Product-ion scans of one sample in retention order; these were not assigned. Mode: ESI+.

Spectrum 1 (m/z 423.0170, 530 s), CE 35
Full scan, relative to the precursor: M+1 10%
strong (>30%): 404.980
medium (5-30%): 230.950 254.958 317.100 327.141 335.005 361.029 386.940 392.982
weak (<5%): 252.199 269.142 295.000 299.081 307.055 319.304 351.144 352.114 354.921 377.444 388.323 391.098 405.911

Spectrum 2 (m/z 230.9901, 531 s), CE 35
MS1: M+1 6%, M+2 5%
strong (>30%): 144.914 168.005 185.156 187.167 213.181
medium (5-30%): 127.122

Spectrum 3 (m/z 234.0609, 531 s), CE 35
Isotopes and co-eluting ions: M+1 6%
strong (>30%): 216.082
medium (5-30%): 145.006 150.124 163.017 171.991 188.192 189.144 190.159 192.187 198.152 205.212 206.192 206.987 215.160 217.118 219.217
weak (<5%): 146.165 147.086 156.118 162.175 190.999 225.081

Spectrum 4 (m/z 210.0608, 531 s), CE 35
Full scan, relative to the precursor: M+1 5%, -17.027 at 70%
strong (>30%): 192.939
medium (5-30%): 174.993

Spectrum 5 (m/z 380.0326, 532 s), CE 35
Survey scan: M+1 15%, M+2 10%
strong (>30%): 311.931

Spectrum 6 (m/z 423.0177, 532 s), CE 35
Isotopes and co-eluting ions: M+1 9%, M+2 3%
strong (>30%): 404.983
medium (5-30%): 230.981 298.939 361.129
weak (<5%): 182.989 246.760 249.028 257.271 270.247 291.211 307.019 316.895 318.845 327.310 331.096 343.077 352.099 358.691 362.996 376.932 378.901 386.986

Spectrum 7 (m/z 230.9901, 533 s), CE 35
strong (>30%): 143.076 185.164 186.827 187.978 198.915 214.261
medium (5-30%): 82.062 130.081 148.167 173.108 177.021

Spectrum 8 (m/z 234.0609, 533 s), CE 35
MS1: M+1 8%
strong (>30%): 216.087
medium (5-30%): 97.118 107.063 127.912 150.115 172.091 178.137 190.011 192.978 198.170 202.150 211.216 217.146
weak (<5%): 87.949 100.130 120.096 125.996 138.083 139.872 143.171 156.089 176.866

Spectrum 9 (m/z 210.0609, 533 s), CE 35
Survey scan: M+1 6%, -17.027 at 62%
strong (>30%): 192.923
medium (5-30%): 175.084

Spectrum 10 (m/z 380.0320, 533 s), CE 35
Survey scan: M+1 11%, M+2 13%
strong (>30%): 311.924

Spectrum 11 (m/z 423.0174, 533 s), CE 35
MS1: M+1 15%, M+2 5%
strong (>30%): 404.922
medium (5-30%): 230.965 270.154 316.973 327.123 352.071 361.012 362.965 387.017 393.057
weak (<5%): 190.972 254.962 289.179 296.893 330.879 334.174 343.011 348.095 350.688 376.950 405.714 406.410

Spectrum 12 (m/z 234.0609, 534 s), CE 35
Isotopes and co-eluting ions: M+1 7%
strong (>30%): 188.183 216.108
medium (5-30%): 128.030 151.932 156.195 171.911 178.189 189.123 189.999 191.049 192.209 193.160 198.165 206.216 211.240
weak (<5%): 114.083 130.162 135.911 161.033 163.200 187.186 216.952

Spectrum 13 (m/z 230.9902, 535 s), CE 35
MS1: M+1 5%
strong (>30%): 85.094 121.008 170.959 199.188 203.083 212.181 213.172 214.208
medium (5-30%): 92.112 147.067 158.928 186.941 207.823 216.821

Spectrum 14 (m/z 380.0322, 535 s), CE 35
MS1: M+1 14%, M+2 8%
strong (>30%): 311.916

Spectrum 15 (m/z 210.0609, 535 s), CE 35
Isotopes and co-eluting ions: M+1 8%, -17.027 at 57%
strong (>30%): 192.947
medium (5-30%): 175.035

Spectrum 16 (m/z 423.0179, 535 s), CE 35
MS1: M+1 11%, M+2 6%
strong (>30%): 404.904
medium (5-30%): 231.114 316.965 327.223 361.055 363.062
weak (<5%): 252.019 270.327 289.349 333.353 335.229 351.214 364.232 375.066 376.175 377.315 378.321 387.086 392.253 392.877 395.956 405.688

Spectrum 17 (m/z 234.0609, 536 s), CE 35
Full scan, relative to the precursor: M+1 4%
strong (>30%): 197.801 206.225 216.140 217.087
medium (5-30%): 108.133 130.101 154.100 156.205 163.181 173.090 177.016 183.237 188.194 190.025 192.230 193.245 199.017 201.832 204.162
weak (<5%): 108.926 171.975 178.080

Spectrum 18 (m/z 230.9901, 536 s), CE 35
strong (>30%): 153.175 185.210 212.870 214.170
medium (5-30%): 144.966 168.097 173.151 184.008 186.143 199.182

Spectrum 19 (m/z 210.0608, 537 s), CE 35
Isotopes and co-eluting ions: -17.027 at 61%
strong (>30%): 192.939
medium (5-30%): 175.053

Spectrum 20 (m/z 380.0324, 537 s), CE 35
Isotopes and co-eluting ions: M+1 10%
strong (>30%): 311.922

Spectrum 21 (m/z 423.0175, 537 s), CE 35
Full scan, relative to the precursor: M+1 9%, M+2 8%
strong (>30%): 405.005
medium (5-30%): 230.943 255.157 298.826 317.022 361.020 363.083
weak (<5%): 187.148 246.994 252.197 270.177 300.711 318.971 330.961 333.652 335.079 342.914 348.687 352.290 385.844 387.086 392.982

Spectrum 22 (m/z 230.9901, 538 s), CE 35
strong (>30%): 114.018 149.113 161.152 171.213 174.947 213.174 214.157
medium (5-30%): 203.143

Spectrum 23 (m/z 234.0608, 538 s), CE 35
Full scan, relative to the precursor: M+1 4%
strong (>30%): 198.111 216.032 217.021
medium (5-30%): 118.947 132.086 136.071 149.070 163.144 172.120 174.174 188.084 189.972 202.012 206.125 213.083 215.161 225.085
weak (<5%): 136.875 146.837 190.832 204.057 206.873

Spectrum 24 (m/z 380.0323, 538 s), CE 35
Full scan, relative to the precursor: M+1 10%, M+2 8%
strong (>30%): 311.981

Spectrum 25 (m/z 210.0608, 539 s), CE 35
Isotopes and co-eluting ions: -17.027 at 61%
strong (>30%): 192.939
medium (5-30%): 174.921

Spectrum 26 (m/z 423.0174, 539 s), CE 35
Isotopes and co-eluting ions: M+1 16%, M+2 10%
strong (>30%): 404.951
medium (5-30%): 230.976 317.006 327.117 352.033 361.006 363.016
weak (<5%): 191.064 243.148 249.152 252.213 270.192 271.063 298.968 301.993 330.835 335.114 354.967 358.804 374.264 377.217 393.001

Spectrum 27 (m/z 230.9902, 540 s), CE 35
strong (>30%): 99.132 148.022 155.134 199.106 203.162 214.237
medium (5-30%): 127.073 213.120

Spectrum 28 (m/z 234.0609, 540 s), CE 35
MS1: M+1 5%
strong (>30%): 188.128 216.155
medium (5-30%): 119.062 122.016 128.020 168.849 171.947 186.163 188.911 190.006 192.099 197.077 197.971 206.100 217.048
weak (<5%): 105.098 136.997 145.907 160.965 201.221 204.063 211.125

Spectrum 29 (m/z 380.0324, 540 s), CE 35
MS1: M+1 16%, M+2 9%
strong (>30%): 311.918

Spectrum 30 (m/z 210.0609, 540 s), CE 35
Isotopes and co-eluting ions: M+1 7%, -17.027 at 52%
strong (>30%): 192.943
medium (5-30%): 175.045

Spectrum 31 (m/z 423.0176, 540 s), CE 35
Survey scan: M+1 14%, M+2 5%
strong (>30%): 404.910
medium (5-30%): 317.026 327.030 360.965 362.874 393.049
weak (<5%): 195.217 203.968 231.145 248.855 252.215 270.092 288.847 319.079 333.078 342.741 344.914 348.982 352.241 376.995 387.113 413.737

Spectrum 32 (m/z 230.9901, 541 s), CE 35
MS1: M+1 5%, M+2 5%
strong (>30%): 212.984 214.012
medium (5-30%): 69.985 91.107 98.938 142.177 148.131 159.169 161.128 173.151 186.875 198.093 199.031

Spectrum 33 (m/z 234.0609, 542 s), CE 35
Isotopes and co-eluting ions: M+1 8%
strong (>30%): 188.162 189.993 216.188
medium (5-30%): 115.988 130.162 138.146 147.045 186.176 192.084 198.172 206.132 215.079 217.030
weak (<5%): 123.994 125.152 135.126 143.967 145.908 174.057 180.111 193.130 225.231

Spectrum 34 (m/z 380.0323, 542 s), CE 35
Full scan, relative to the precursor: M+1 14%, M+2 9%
strong (>30%): 311.985

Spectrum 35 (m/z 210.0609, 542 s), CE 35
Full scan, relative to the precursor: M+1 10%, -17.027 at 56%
strong (>30%): 192.955
medium (5-30%): 175.041

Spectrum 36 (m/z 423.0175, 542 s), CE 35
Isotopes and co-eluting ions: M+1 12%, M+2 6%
strong (>30%): 405.042
medium (5-30%): 231.158 317.033 361.036
weak (<5%): 186.900 223.965 249.199 252.269 277.053 291.262 298.944 301.963 335.132 343.201 349.091 352.285 360.309 362.892 374.917 377.229 392.684 396.650

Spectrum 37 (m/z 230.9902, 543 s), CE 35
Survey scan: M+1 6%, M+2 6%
strong (>30%): 124.981 142.936 174.077 187.173 195.029 199.190 212.167 213.241 214.265
medium (5-30%): 102.059

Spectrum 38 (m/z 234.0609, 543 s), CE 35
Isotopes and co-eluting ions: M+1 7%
strong (>30%): 216.121
medium (5-30%): 172.157 188.065 192.000 198.149 205.978 217.120
weak (<5%): 93.130 116.121 119.102 124.057 136.973 142.166 144.155 149.181 162.136 169.978 190.237 201.210 205.202 220.250 225.194

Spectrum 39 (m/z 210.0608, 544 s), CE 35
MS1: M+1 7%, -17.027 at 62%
strong (>30%): 192.901
medium (5-30%): 175.097

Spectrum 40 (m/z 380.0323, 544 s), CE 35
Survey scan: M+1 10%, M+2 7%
strong (>30%): 311.962

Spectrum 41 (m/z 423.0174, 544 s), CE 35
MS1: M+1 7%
strong (>30%): 405.017
medium (5-30%): 316.987
weak (<5%): 185.138 231.063 249.197 251.959 270.162 289.081 298.913 307.022 318.845 327.002 334.196 335.984 342.869 355.143 359.315 360.943 362.885 375.012 377.082 379.095

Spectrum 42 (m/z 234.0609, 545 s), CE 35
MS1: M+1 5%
strong (>30%): 216.150
medium (5-30%): 172.120 189.997 197.986 206.070 212.998 215.253 217.212 224.900 227.762
weak (<5%): 87.054 97.068 107.038 110.968 123.109 133.127 143.084 144.861 152.909 159.928 163.128 204.999

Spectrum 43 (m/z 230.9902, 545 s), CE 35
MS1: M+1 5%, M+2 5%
strong (>30%): 185.144 213.061 214.133 222.283
medium (5-30%): 99.013 119.147 159.181 174.061 198.913 202.035 203.030

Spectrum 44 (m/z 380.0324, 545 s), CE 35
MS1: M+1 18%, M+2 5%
strong (>30%): 311.967

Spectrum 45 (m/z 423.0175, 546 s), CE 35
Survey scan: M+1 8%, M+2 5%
strong (>30%): 405.030
medium (5-30%): 316.877 319.075 361.125 387.010
weak (<5%): 231.204 249.062 252.133 268.766 283.869 298.860 325.220 327.179 334.036 351.967 363.114 377.082 378.003 385.658 391.153 393.009 394.090

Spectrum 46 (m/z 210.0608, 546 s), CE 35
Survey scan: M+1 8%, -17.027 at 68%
strong (>30%): 192.949
medium (5-30%): 175.067

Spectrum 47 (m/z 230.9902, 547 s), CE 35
strong (>30%): 121.157 127.124 143.151 187.058 213.205
medium (5-30%): 108.052 131.125 141.959 147.056 148.829 154.999 212.264

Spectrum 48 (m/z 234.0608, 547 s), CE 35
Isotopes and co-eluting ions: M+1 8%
strong (>30%): 216.195
medium (5-30%): 118.863 188.112 190.052 193.012 197.954 205.995 215.195 218.005
weak (<5%): 125.076 144.138 148.088 162.126 163.169 168.932 178.192 186.177 187.054 191.083 192.148 216.906 225.199

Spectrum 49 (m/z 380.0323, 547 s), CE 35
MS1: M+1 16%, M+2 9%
strong (>30%): 311.937

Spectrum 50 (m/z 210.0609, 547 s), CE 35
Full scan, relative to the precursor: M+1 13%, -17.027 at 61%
strong (>30%): 192.936
medium (5-30%): 174.967

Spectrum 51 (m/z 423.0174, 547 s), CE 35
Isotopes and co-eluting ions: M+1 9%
strong (>30%): 405.044
medium (5-30%): 230.962 249.302 316.843 327.107 361.009 387.181 392.898
weak (<5%): 245.095 288.967 299.080 315.324 319.234 330.286 342.927 349.040 352.120 363.086 374.912 377.244 378.839 401.437

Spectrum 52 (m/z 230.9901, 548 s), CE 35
strong (>30%): 185.239 186.938 213.056
medium (5-30%): 104.118 147.976 184.104 194.165 214.057

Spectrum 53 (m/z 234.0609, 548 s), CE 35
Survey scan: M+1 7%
strong (>30%): 197.946 206.054 216.098 224.822
medium (5-30%): 118.996 133.134 135.097 138.112 145.118 149.189 150.166 162.203 180.221 190.040 192.241 192.993 201.028 215.087 217.028
weak (<5%): 148.154 172.051 174.191

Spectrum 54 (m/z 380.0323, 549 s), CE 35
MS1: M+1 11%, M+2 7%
strong (>30%): 311.954

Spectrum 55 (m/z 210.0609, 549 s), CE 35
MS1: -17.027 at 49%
strong (>30%): 192.942
medium (5-30%): 175.085

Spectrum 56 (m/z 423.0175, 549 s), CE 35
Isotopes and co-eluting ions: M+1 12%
strong (>30%): 404.956
medium (5-30%): 316.948 393.066
weak (<5%): 230.824 249.250 252.254 315.925 319.112 352.101 358.724 360.981 379.112 386.830

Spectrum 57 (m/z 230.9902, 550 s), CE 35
strong (>30%): 199.142 203.105 213.040 214.255
medium (5-30%): 126.896 148.849 175.082 185.228 186.990 200.245 212.172 215.038

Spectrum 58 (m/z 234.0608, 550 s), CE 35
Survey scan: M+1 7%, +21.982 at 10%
strong (>30%): 198.165 216.153
medium (5-30%): 109.098 178.057 180.107 188.110 190.103 206.131
weak (<5%): 98.010 130.958 162.047 166.152 172.122 175.129 193.163 206.932

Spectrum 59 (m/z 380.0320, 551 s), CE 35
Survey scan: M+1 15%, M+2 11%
strong (>30%): 311.878

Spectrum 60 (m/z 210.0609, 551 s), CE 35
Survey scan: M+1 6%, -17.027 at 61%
strong (>30%): 192.950
medium (5-30%): 175.016

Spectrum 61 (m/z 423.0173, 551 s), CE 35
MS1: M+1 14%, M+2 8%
strong (>30%): 405.040
medium (5-30%): 326.920 361.091
weak (<5%): 228.948 230.038 231.105 237.093 249.171 252.302 270.151 281.030 299.242 302.246 316.867 334.869 352.233 354.921 373.129 378.662 386.995 391.724 393.056

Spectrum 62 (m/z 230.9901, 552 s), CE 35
strong (>30%): 81.069 170.170 181.127 187.156 214.168
medium (5-30%): 130.005 142.877 173.001 185.204 201.152

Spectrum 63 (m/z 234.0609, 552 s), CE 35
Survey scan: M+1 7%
strong (>30%): 216.056
medium (5-30%): 190.046 198.156 205.963 217.048
weak (<5%): 138.046 166.121 188.221 207.047 211.149

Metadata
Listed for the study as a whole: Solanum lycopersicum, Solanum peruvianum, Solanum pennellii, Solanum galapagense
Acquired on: LTQ-FT (Thermo Fisher Scientific)
This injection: organism: Solanum pennellii; tissue: fruit; cultivar: LA0716
Data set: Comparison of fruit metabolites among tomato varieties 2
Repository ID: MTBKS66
